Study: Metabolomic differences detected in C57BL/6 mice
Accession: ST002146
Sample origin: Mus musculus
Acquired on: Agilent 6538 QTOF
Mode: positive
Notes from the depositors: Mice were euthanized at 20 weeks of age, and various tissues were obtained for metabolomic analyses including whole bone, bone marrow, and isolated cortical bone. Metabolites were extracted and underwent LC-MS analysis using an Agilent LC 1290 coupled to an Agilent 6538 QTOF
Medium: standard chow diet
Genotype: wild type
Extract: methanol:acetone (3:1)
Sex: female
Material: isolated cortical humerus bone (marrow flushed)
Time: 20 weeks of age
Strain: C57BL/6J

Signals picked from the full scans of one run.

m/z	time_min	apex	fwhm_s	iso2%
142.974	16.65	3.1e3	79	-
245.095	16.67	1.4e3	22	-
111.943	16.69	1.2e3	38	-
114.088	16.72	1.4e3	27	-
111.940	16.72	1.4e3	16	-
143.991	16.74	1.7e3	22	-
267.113	16.79	1.7e3	37	-
136.110	16.81	3.1e3	19	-
150.123	16.81	1.5e3	54	-
130.155	16.81	1.4e3	56	-
161.981	16.83	1.8e3	14	-
130.982	16.83	1.3e3	14	-
132.899	16.85	1.3e3	33	-
114.955	16.88	2.1e3	33	-
138.097	16.90	5.8e3	11	-
216.918	16.90	1.2e3	15	-
164.992	16.92	1.7e3	5	-
215.124	16.92	1.5e3	10	-
220.932	16.94	2.0e3	127	-
148.110	16.94	1.3e3	20	-
289.155	16.94	1.3e3	20	-
120.968	16.99	4.2e3	20	-
141.953	17.04	2.8e3	15	-
160.176	17.04	1.6e3	26	-
133.004	17.04	1.2e3	8	-
301.134	17.06	1.6e3	108	-
420.832	17.06	1.3e3	14	-
226.901	17.08	1.8e3	14	-
214.136	17.08	1.4e3	72	-
147.028	17.13	4.8e3	138	-
276.886	17.13	1.3e3	72	-
117.931	17.15	1.4e3	44	-
164.925	17.17	2.2e3	20	-
245.095	17.17	1.5e3	15	-
126.124	17.19	2.4e3	61	-
108.080	17.22	1.6e3	14	-
141.957	17.24	3.7e3	35	-
114.088	17.24	1.5e3	10	-
102.951	17.24	1.4e3	12	-
209.978	17.24	1.3e3	23	-
294.896	17.26	1.8e3	138	-
126.965	17.26	1.6e3	5	-
183.971	17.26	1.5e3	26	-
217.097	17.31	3.4e3	18	-
110.941	17.31	2.3e3	41	-
134.891	17.31	1.7e3	19	-
152.115	17.38	1.4e3	12	-
108.077	17.42	1.6e3	19	-
120.964	17.44	4.4e3	33	-
111.943	17.44	1.6e3	18	-
137.106	17.44	1.3e3	12	-
120.968	17.47	4.2e3	20	-
108.961	17.47	2.4e3	10	-
226.948	17.47	2.3e3	35	-
236.851	17.47	1.2e3	25	-
290.938	17.47	1.2e3	30	-
142.970	17.49	2.7e3	8	-
240.958	17.49	1.9e3	25	-
125.984	17.49	1.8e3	30	-
200.901	17.51	1.5e3	19	-
231.905	17.53	1.3e3	72	-
138.097	17.56	3.6e3	40	-
126.965	17.56	2.3e3	10	-
160.176	17.56	1.4e3	10	-
270.912	17.58	1.8e3	37	-
193.928	17.60	2.3e3	12	-
183.976	17.60	1.2e3	8	-
108.961	17.63	3.0e3	12	-
142.974	17.65	3.1e3	44	-
160.180	17.67	1.3e3	15	-
121.964	17.69	1.7e3	16	-
245.095	17.72	1.5e3	14	-
305.154	17.72	1.3e3	11	-
301.140	17.74	1.6e3	16	-
161.981	17.74	1.4e3	14	-
142.974	17.76	3.1e3	44	-
195.909	17.76	1.7e3	27	-
137.106	17.78	1.5e3	10	-
204.889	17.83	1.4e3	20	-
105.008	17.85	1.3e3	30	-
215.119	17.88	2.1e3	38	-
150.933	17.88	1.6e3	20	-
218.915	17.88	1.5e3	30	-
198.909	17.90	2.0e3	101	-
381.291	17.90	1.7e3	148	-
231.249	17.90	1.6e3	41	-
208.911	17.90	1.6e3	15	-
214.915	17.92	4.0e3	218	-
285.276	17.92	2.6e3	52	-
99.998	17.94	2.4e3	166	-
117.931	17.94	1.9e3	29	-
168.933	17.97	3.2e3	99	-
126.124	17.97	2.6e3	48	-
158.972	17.99	2.9e3	29	-
217.103	18.01	4.0e3	56	-
126.961	18.01	2.4e3	22	-
236.851	18.01	1.4e3	16	-
143.995	18.03	1.9e3	53	-
208.906	18.03	1.6e3	14	-
193.928	18.06	2.3e3	10	-
160.176	18.08	1.6e3	20	-
149.042	18.08	1.3e3	23	-
112.109	18.08	1.3e3	16	-
120.964	18.10	5.7e3	18	-
161.977	18.12	1.9e3	79	-
117.935	18.15	1.8e3	12	-
168.951	18.19	2.8e3	11	-
111.943	18.19	1.5e3	18	-
181.981	18.22	6.9e3	218	-
250.174	18.22	1.3e3	46	-
110.056	18.24	1.2e3	18	-
285.276	18.26	3.1e3	20	-
301.134	18.26	1.9e3	101	-
178.903	18.28	1.3e3	71	-
138.097	18.31	2.9e3	31	-
267.261	18.31	1.2e3	64	-
109.099	18.35	2.0e3	10	-
305.239	18.35	1.4e3	15	-
258.247	18.37	1.4e3	25	-
244.915	18.40	3.8e3	241	-
138.101	18.40	2.4e3	12	-
133.008	18.40	1.2e3	18	-
150.933	18.42	1.8e3	19	-
172.861	18.42	1.3e3	12	-
1521.954	18.42	1.2e3	155	-
220.932	18.44	2.0e3	82	-
126.965	18.47	2.3e3	8	-
245.095	18.47	1.8e3	46	-
120.964	18.49	6.8e3	12	-
135.001	18.49	1.6e3	14	-
1221.976	18.51	2.4e3	281	-
128.069	18.51	1.5e3	10	-
239.234	18.51	1.2e3	61	-
231.905	18.53	1.2e3	11	-
208.911	18.56	2.0e3	20	-
277.210	18.58	1.5e3	30	-
111.940	18.60	2.1e3	31	-
162.912	18.60	1.2e3	10	-
166.936	18.62	3.4e3	178	-
107.006	18.67	2.9e3	127	-
204.889	18.67	1.5e3	26	-
218.915	18.67	1.2e3	23	-
168.951	18.69	3.1e3	57	-
133.004	18.69	1.7e3	15	-
342.231	18.72	1.2e3	45	-
130.998	18.74	2.5e3	65	-
111.943	18.74	2.1e3	15	-
158.972	18.76	3.2e3	84	-
172.856	18.76	1.7e3	26	-
226.948	18.81	2.0e3	50	-
128.065	18.81	1.2e3	12	-
133.924	18.83	3.8e3	159	-
138.101	18.83	2.2e3	14	-
137.962	18.85	3.6e3	184	-
1259.932	18.87	1.9e3	306	-
143.995	18.87	1.7e3	12	-
108.080	18.92	1.6e3	16	-
1243.958	18.94	2.7e3	275	-
414.266	18.94	1.2e3	74	-
128.948	18.96	3.6e3	113	-
425.210	18.96	1.7e3	18	-
192.937	18.99	5.7e3	117	-
172.861	18.99	2.0e3	11	-
150.933	19.01	2.4e3	20	-
121.968	19.01	1.6e3	68	-
204.884	19.01	1.5e3	8	-
276.886	19.01	1.4e3	15	-
316.794	19.01	1.2e3	25	-
116.973	19.03	4.5e3	200	-
116.102	19.03	1.4e3	40	-
267.113	19.03	1.3e3	16	-
353.256	19.06	2.1e3	16	-
105.008	19.06	1.9e3	25	-
245.095	19.06	1.5e3	26	-
133.008	19.06	1.3e3	14	-
217.097	19.08	3.3e3	10	-
246.857	19.08	3.2e3	76	-
285.276	19.08	3.0e3	33	-
160.176	19.08	1.3e3	48	-
201.883	19.10	2.1e3	34	-
226.901	19.12	1.7e3	15	-
108.957	19.15	4.4e3	202	-
130.998	19.15	2.3e3	22	-
198.909	19.15	1.3e3	71	-
342.231	19.15	1.2e3	31	-
175.915	19.17	3.9e3	59	-
173.076	19.17	1.2e3	11	-
217.103	19.19	4.5e3	52	-
172.856	19.19	2.4e3	16	-
138.101	19.19	1.9e3	25	-
143.995	19.19	1.5e3	65	-
267.119	19.19	1.2e3	14	-
120.964	19.21	7.6e3	7	-
223.093	19.21	1.3e3	22	-
178.024	19.26	2.3e3	101	-
125.984	19.28	2.3e3	89	-
152.901	19.31	4.0e3	45	-
150.929	19.31	2.5e3	15	-
1543.937	19.31	1.4e3	234	-
107.947	19.33	7.6e3	189	-
114.955	19.33	4.7e3	133	-
132.899	19.33	3.6e3	131	-
209.978	19.33	1.6e3	23	-
114.088	19.33	1.5e3	8	-
240.953	19.35	2.1e3	116	-
141.109	19.35	1.5e3	12	-
191.938	19.37	2.7e3	29	-
231.905	19.37	1.4e3	30	-
161.977	19.40	1.8e3	30	-
266.954	19.40	1.4e3	67	-
269.129	19.40	1.2e3	16	-
193.923	19.42	3.6e3	42	-
130.922	19.42	2.9e3	14	-
319.219	19.42	1.2e3	19	-
193.928	19.44	3.3e3	18	-
1521.955	19.44	1.4e3	163	-
149.935	19.44	1.3e3	29	-
381.291	19.49	1.5e3	74	-
133.004	19.49	1.5e3	8	-
128.069	19.51	1.4e3	41	-
138.994	19.53	3.3e3	135	-
208.906	19.53	1.9e3	37	-
110.056	19.56	1.7e3	68	-
243.936	19.58	1.5e3	95	-
230.884	19.65	4.8e3	172	-
158.976	19.65	3.1e3	16	-
121.968	19.65	1.6e3	33	-
105.008	19.65	1.3e3	15	-
250.174	19.67	1.4e3	26	-
99.998	19.69	1.8e3	19	-
209.978	19.69	1.3e3	18	-
126.961	19.71	2.6e3	10	-
164.992	19.74	3.0e3	140	-
267.113	19.74	1.5e3	12	-
217.097	19.76	3.9e3	20	-
102.937	19.76	3.8e3	166	-
172.861	19.76	1.9e3	22	-
217.103	19.78	3.9e3	11	-
111.943	19.80	2.5e3	15	-
139.959	19.80	1.3e3	35	-
133.008	19.83	1.5e3	8	-
285.276	19.85	2.4e3	60	-
226.948	19.85	2.2e3	42	-
270.912	19.87	1.9e3	151	-
105.068	19.87	1.7e3	27	-
239.234	19.87	1.2e3	49	-
193.928	19.90	2.9e3	35	-
142.974	19.90	2.4e3	35	-
130.998	19.94	3.1e3	37	-
196.962	19.94	1.5e3	15	-
120.964	19.96	7.3e3	12	-
134.891	19.96	3.8e3	193	-
305.239	19.96	1.4e3	18	-
150.123	19.96	1.3e3	42	-
231.905	19.99	1.2e3	16	-
161.981	20.01	1.6e3	18	-
174.947	20.03	1.4e3	16	-
217.103	20.05	2.8e3	10	-
138.101	20.05	2.2e3	49	-
133.004	20.10	1.3e3	8	-
161.977	20.15	1.9e3	29	-
215.119	20.15	1.8e3	23	-
172.856	20.15	1.6e3	14	-
217.097	20.17	4.9e3	8	-
137.106	20.17	1.3e3	20	-
111.940	20.19	1.7e3	18	-
248.893	20.19	1.3e3	5	-
102.053	20.21	4.5e3	143	-
245.095	20.21	1.6e3	14	-
130.922	20.24	2.8e3	8	-
285.271	20.24	2.3e3	30	-
120.968	20.26	7.2e3	27	-
150.933	20.26	1.7e3	11	-
176.926	20.28	4.0e3	64	-
137.962	20.28	3.4e3	64	-
267.261	20.28	1.3e3	20	-
133.008	20.28	1.2e3	14	-
111.943	20.30	2.7e3	63	-
244.915	20.33	2.9e3	15	-
305.154	20.33	1.3e3	23	-
142.970	20.35	2.4e3	15	-
267.119	20.35	1.2e3	23	-
168.951	20.40	3.0e3	50	-
173.076	20.44	1.2e3	27	-
110.941	20.49	5.1e3	46	-
250.174	20.49	1.3e3	48	-
130.084	20.49	1.2e3	20	-
110.067	20.51	1.4e3	19	-
279.223	20.51	1.2e3	34	-
141.957	20.58	7.9e3	12	-
148.906	20.58	2.0e3	46	-
226.948	20.60	2.1e3	49	-
158.972	20.62	3.0e3	23	-
204.889	20.62	1.4e3	29	-
193.923	20.64	3.5e3	19	-
160.982	20.67	1.7e3	18	-
172.093	20.67	1.2e3	10	-
120.964	20.69	5.9e3	26	-
114.088	20.69	1.5e3	29	-
193.928	20.71	3.0e3	15	-
245.095	20.71	1.7e3	31	-
137.102	20.71	1.6e3	20	-
231.905	20.71	1.3e3	46	-
110.945	20.74	4.0e3	14	-
217.103	20.76	4.5e3	35	-
142.974	20.76	2.8e3	63	-
204.884	20.76	1.5e3	27	-
269.129	20.76	1.3e3	29	-
150.912	20.78	2.3e3	11	-
114.955	20.85	3.7e3	40	-
126.965	20.85	2.1e3	10	-
126.961	20.87	2.1e3	14	-
110.056	20.87	1.8e3	49	-
125.984	20.87	1.8e3	101	-
128.069	20.89	1.2e3	27	-
137.106	20.89	1.2e3	16	-
161.981	20.92	1.5e3	26	-
240.958	20.92	1.5e3	15	-
217.097	20.94	4.6e3	18	-
130.998	20.94	3.4e3	41	-
149.042	20.94	2.2e3	113	-
147.087	20.94	1.8e3	14	-
248.893	20.96	1.2e3	35	-
168.951	20.99	2.2e3	18	-
126.957	20.99	2.1e3	10	-
250.174	20.99	1.5e3	27	-
144.990	20.99	1.2e3	7	-
117.931	21.01	3.0e3	148	-
195.909	21.01	2.4e3	23	-
269.135	21.01	1.2e3	31	-
145.925	21.03	1.6e3	26	-
277.210	21.05	1.5e3	146	-
105.008	21.08	1.5e3	11	-
149.905	21.10	1.5e3	14	-
111.940	21.12	1.6e3	14	-
109.099	21.14	2.0e3	74	-
305.239	21.14	2.0e3	56	-
160.982	21.14	1.3e3	41	-
141.953	21.17	5.9e3	15	-
220.932	21.17	1.6e3	26	-
116.106	21.17	1.2e3	8	-
146.077	21.19	3.4e3	52	-
425.210	21.21	2.0e3	31	-
215.119	21.21	1.8e3	8	-
259.125	21.21	1.3e3	46	-
307.254	21.21	1.2e3	22	-
353.263	21.26	3.0e3	256	-
136.057	21.28	5.0e3	105	-
413.261	21.30	3.9e3	79	-
174.148	21.30	2.7e3	15	-
301.134	21.30	2.0e3	44	-
258.247	21.30	2.0e3	5	-
239.234	21.30	1.9e3	22	-
168.933	21.30	1.4e3	14	-
269.129	21.30	1.3e3	14	-
285.276	21.33	3.8e3	52	-
381.291	21.33	2.1e3	29	-
156.957	21.33	2.0e3	19	-
286.276	21.33	1.2e3	67	-
217.103	21.35	5.5e3	25	-
285.271	21.35	3.1e3	22	-
257.242	21.37	6.1e3	34	-
193.991	21.37	1.5e3	14	-
267.261	21.39	1.5e3	27	-
255.115	21.39	1.3e3	29	-
321.236	21.42	1.2e3	27	-
120.964	21.44	1.8e3	7	-
128.069	21.51	1.2e3	16	-
116.102	21.51	1.2e3	37	-
100.956	21.53	4.7e3	14	-
269.129	21.53	1.5e3	20	-
114.088	21.58	1.4e3	68	-
262.918	21.62	1.2e3	15	-
126.961	21.67	1.8e3	42	-
111.940	21.67	1.7e3	19	-
102.951	21.69	1.7e3	23	-
161.101	21.71	1.4e3	23	-
100.953	21.80	6.8e3	20	-
308.853	21.83	1.5e3	10	-
249.899	21.83	1.3e3	11	-
104.104	21.89	1.2e3	10	-
291.187	21.89	1.2e3	18	-
334.879	21.94	2.6e3	16	-
148.110	21.94	2.4e3	11	-
144.062	21.94	1.2e3	14	-
283.833	21.96	3.3e3	22	-
565.788	21.96	1.6e3	18	-
267.113	21.96	1.5e3	61	-
307.858	21.96	1.3e3	16	-
511.743	21.96	1.3e3	16	-
250.900	22.01	4.5e3	23	-
536.769	22.01	2.0e3	19	-
297.164	22.01	1.8e3	53	-
249.904	22.01	1.7e3	27	-
538.769	22.01	1.5e3	14	-
419.855	22.01	1.3e3	23	-
437.183	22.03	4.1e3	14	-
368.811	22.03	2.2e3	15	-
173.076	22.03	1.7e3	50	-
453.786	22.03	1.6e3	20	-
